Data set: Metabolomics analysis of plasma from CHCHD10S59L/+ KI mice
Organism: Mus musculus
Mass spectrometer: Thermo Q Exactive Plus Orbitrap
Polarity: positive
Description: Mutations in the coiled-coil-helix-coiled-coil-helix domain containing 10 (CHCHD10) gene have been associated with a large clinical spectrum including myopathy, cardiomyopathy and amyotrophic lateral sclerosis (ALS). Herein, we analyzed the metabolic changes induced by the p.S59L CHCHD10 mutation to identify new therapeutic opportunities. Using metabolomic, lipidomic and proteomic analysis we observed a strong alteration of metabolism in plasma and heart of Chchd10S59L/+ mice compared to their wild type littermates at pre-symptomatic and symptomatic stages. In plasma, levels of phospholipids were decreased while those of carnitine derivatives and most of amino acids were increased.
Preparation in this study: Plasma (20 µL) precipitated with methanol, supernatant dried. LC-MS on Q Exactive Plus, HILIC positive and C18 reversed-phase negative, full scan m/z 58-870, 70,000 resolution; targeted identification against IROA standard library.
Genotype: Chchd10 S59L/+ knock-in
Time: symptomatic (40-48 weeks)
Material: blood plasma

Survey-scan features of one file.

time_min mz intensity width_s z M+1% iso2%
1.28 394.354 8.1e6 3 1 24 -
1.28 341.317 8.0e6 3 1 23 -
1.28 377.327 5.4e6 3 1 25 -
1.28 396.095 3.0e6 3 1 23 -
1.29 310.238 7.8e7 3 1 20 3
1.29 292.228 5.4e7 3 1 19 -
1.29 435.396 3.4e7 3 1 29 -
1.29 278.249 2.1e7 4 1 20 -
1.29 293.212 1.4e7 4 1 22 -
1.29 268.228 3.7e6 3 1 17 -
1.29 363.311 2.9e6 2 1 21 -
1.29 437.412 2.5e6 3 1 39 -
1.29 209.073 2.4e6 3 - - -
1.29 256.228 2.2e6 3 - - -
1.29 254.212 1.6e7 2 1 17 -
1.29 458.349 5.1e6 3 1 36 -
1.29 268.264 3.6e6 3 - - -
1.29 380.338 3.4e6 2 1 23 -
1.29 237.185 2.5e6 3 1 26 -
1.29 251.103 2.3e6 3 - - -
1.30 409.380 1.3e7 3 1 25 4
1.30 193.159 5.5e6 3 1 15 -
1.30 355.296 2.4e6 4 1 26 -
1.30 228.196 4.1e7 3 1 14 -
1.30 391.179 7.7e6 3 1 24 32
1.30 211.170 4.6e6 3 1 15 -
1.30 242.212 4.3e6 3 - - -
1.30 175.149 4.3e6 3 1 17 -
1.31 294.244 9.3e7 6 1 19 -
1.31 312.254 1.7e7 7 1 18 -
1.31 314.270 1.7e7 4 1 19 -
1.31 240.196 7.3e6 3 1 16 -
1.31 254.248 5.1e6 4 1 22 -
1.31 425.411 3.0e6 2 1 28 -
1.31 407.174 2.5e6 4 1 27 29
1.31 276.233 1.2e7 3 1 20 -
1.31 328.249 3.0e6 5 1 18 -
1.32 144.139 1.2e7 2 1 10 -
1.32 278.095 2.4e6 3 - - -
1.32 438.380 1.1e7 3 1 21 -
1.32 214.181 9.4e6 3 1 14 -
1.32 251.085 8.4e6 4 1 16 -
1.32 326.233 6.0e6 4 1 20 -
1.32 357.312 2.4e6 3 1 23 -
1.32 142.159 2.4e6 3 - - -
1.33 226.181 4.3e7 2 1 16 -
1.33 393.195 2.9e7 3 1 23 31
1.33 244.191 1.4e7 2 1 16 -
1.33 245.150 9.1e6 2 1 13 -
1.33 254.095 6.2e6 3 1 15 30
1.33 336.173 3.8e6 2 1 25 30
1.33 222.069 3.4e6 3 1 14 33
1.33 200.165 3.2e7 2 1 13 -
1.33 183.138 5.8e6 2 1 16 -
1.33 449.375 5.5e6 3 1 33 -
1.33 424.364 5.3e6 2 1 19 -
1.33 180.175 3.6e6 2 1 12 -
1.34 268.074 4.3e6 2 1 14 26
1.34 316.285 3.3e6 2 1 21 -
1.34 502.375 5.7e6 2 1 26 -
1.35 186.149 1.6e7 2 1 11 -
1.35 439.391 1.0e7 2 1 28 4
1.35 199.144 9.5e6 2 1 11 -
1.35 165.128 8.0e6 2 1 11 -
1.35 147.117 7.5e6 3 1 12 -
1.35 163.112 4.0e6 2 1 12 -
1.35 123.117 3.5e6 2 1 10 -
1.35 169.123 3.3e6 2 - - -
1.35 145.101 2.2e6 2 - - -
1.35 198.149 5.6e7 2 1 12 2
1.35 212.165 2.9e7 2 1 13 -
1.35 210.149 2.6e7 2 1 12 -
1.35 228.160 2.1e7 2 1 12 -
1.35 182.154 1.8e7 2 1 12 -
1.35 202.144 1.7e7 2 1 12 -
1.35 135.117 1.4e7 2 1 11 -
1.35 181.123 1.1e7 2 1 12 -
1.35 181.026 7.1e6 2 1 5 -
1.35 216.160 7.0e6 2 1 13 -
1.35 226.144 6.1e6 3 - - -
1.35 437.375 3.4e6 2 - - -
1.35 268.228 3.2e6 2 1 21 -
1.35 379.179 3.0e6 2 1 24 28
1.35 258.171 2.7e6 2 - - -
1.36 195.138 1.0e7 2 1 12 -
1.36 152.144 4.3e6 2 1 13 -
1.36 153.128 4.2e6 2 1 12 -
1.36 170.154 3.6e6 2 - - -
1.36 196.134 2.5e6 3 - - -
1.36 168.139 2.2e6 2 - - -
1.36 207.160 8.2e6 2 1 12 -
1.36 482.406 5.5e6 2 1 33 -
1.36 425.375 5.1e6 2 1 28 -
1.37 127.112 5.0e6 2 - - -
1.37 194.115 2.9e6 2 - - -
1.37 71.050 2.5e6 2 - - -
1.37 172.133 4.5e8 2 1 10 -
1.37 109.102 1.9e8 2 1 9 -
1.37 155.107 1.8e8 2 1 10 -
1.37 173.118 3.7e7 2 1 10 -
1.37 67.055 2.1e7 2 1 5 -
1.37 137.096 1.8e7 2 1 10 -
1.37 119.086 1.4e7 2 1 11 -
1.37 184.134 6.4e6 3 1 11 -
1.37 81.071 6.3e6 2 - - -
1.37 174.055 5.1e6 2 1 17 -
1.37 111.081 4.3e6 3 - - -
1.37 91.055 3.4e6 2 - - -
1.37 468.390 3.1e6 3 1 19 -
1.37 154.123 4.8e6 3 - - -
1.37 93.071 3.9e6 4 - - -
1.37 546.401 3.6e6 2 - - -
1.37 83.086 3.4e6 2 - - -
1.37 717.526 2.3e6 3 1 37 -
1.38 107.086 2.0e7 3 1 10 -
1.38 381.312 1.5e7 2 1 24 -
1.38 171.149 7.0e6 4 - - -
1.38 117.070 5.1e6 2 - - -
1.38 97.102 3.7e6 3 - - -
1.38 367.296 3.4e6 2 1 24 -
1.38 79.055 3.3e6 2 - - -
1.38 526.433 3.1e6 3 1 35 -
1.38 170.118 3.7e8 3 1 10 -
1.38 188.129 6.9e7 3 1 10 -
1.38 142.123 6.5e7 3 1 10 -
1.38 124.112 5.6e7 3 1 9 -
1.38 530.316 5.2e7 2 1 34 30
1.38 95.086 3.5e7 3 1 10 -
1.38 297.255 3.0e7 2 1 17 -
1.38 125.097 2.2e7 2 1 9 -
1.38 152.107 2.2e7 2 1 10 -
1.38 118.066 2.1e7 3 1 9 -
1.38 153.091 2.1e7 3 1 10 3
1.38 135.081 1.4e7 3 1 12 -
1.38 516.300 7.5e6 2 1 27 25
1.38 365.281 6.5e6 2 1 24 -
1.38 546.311 6.2e6 2 1 35 32
1.38 91.055 3.5e6 2 - - -
1.38 283.239 3.1e6 2 - - -
1.38 171.102 2.9e6 3 - - -
1.38 123.081 2.9e6 6 - - -
1.38 263.201 2.6e6 2 - - -
1.38 512.417 2.5e6 2 1 26 -
1.39 158.118 4.5e7 3 1 9 -
1.39 353.281 2.4e7 3 1 26 3
1.39 141.091 1.9e7 3 1 9 -
1.39 339.265 1.7e7 2 1 19 -
1.39 280.228 3.9e6 2 1 24 -
1.39 355.260 3.6e6 3 1 20 -
1.39 351.265 3.5e6 2 1 25 -
1.39 327.265 3.3e6 2 1 22 -
1.39 367.260 2.9e6 3 1 24 -
1.39 159.102 2.3e6 3 - - -
1.39 308.223 2.7e7 2 1 20 2
1.39 290.212 1.4e7 3 1 20 -
1.39 291.196 6.0e6 3 - - -
1.39 272.202 5.0e6 2 1 24 -
1.39 369.276 2.4e6 3 1 26 -
1.40 325.249 7.5e8 3 1 19 2
1.40 273.186 6.8e6 3 1 24 -
1.40 262.217 3.3e6 3 - - -
1.40 341.244 4.5e7 3 1 18 3
1.40 240.079 2.4e7 3 1 13 30
1.41 347.231 2.8e7 3 1 18 2
1.41 223.053 1.1e7 3 1 15 35
1.41 363.205 3.8e6 2 - - -
1.41 295.239 3.1e6 3 1 21 -
1.41 205.042 2.9e6 3 - - -
1.41 564.321 2.5e6 2 1 37 47
1.41 313.249 5.6e6 3 1 23 -
1.41 363.227 2.3e6 15 1 19 -
1.41 339.229 4.8e7 14 1 20 -
1.41 144.102 3.4e6 2 1 16 -
1.41 322.202 2.6e6 14 1 22 -
1.42 311.234 1.4e8 6 1 19 2
1.42 333.216 7.2e6 8 1 20 -
1.42 276.197 3.3e6 3 - - -
1.42 294.207 5.2e6 6 1 19 -
1.43 156.102 5.9e6 8 - - -
1.43 210.110 3.5e6 7 - - -
1.44 186.113 2.4e6 8 - - -
1.46 361.211 3.8e6 10 - - -
1.47 161.137 4.1e6 8 - - -
1.47 97.102 3.4e6 8 1 10 -
1.48 143.107 9.0e6 8 - - -
1.48 309.218 6.8e6 11 1 20 -
1.48 349.211 4.6e6 5 - - -
1.49 160.134 4.4e7 8 - - -
1.49 327.229 3.3e7 11 1 18 -
1.49 231.106 3.0e7 9 1 11 1
1.49 167.107 6.0e6 10 1 12 -
1.50 105.034 4.3e6 3 1 9 -
1.50 180.066 3.6e6 3 - - -
1.54 370.307 8.9e6 10 1 22 -
1.55 222.069 7.1e6 8 1 16 34
1.55 114.092 4.5e6 6 - - -
1.56 205.042 3.1e6 8 1 12 32
1.58 356.292 3.6e6 12 1 24 -
1.59 220.119 6.0e6 3 1 9 -
1.60 254.095 1.6e7 9 1 15 33
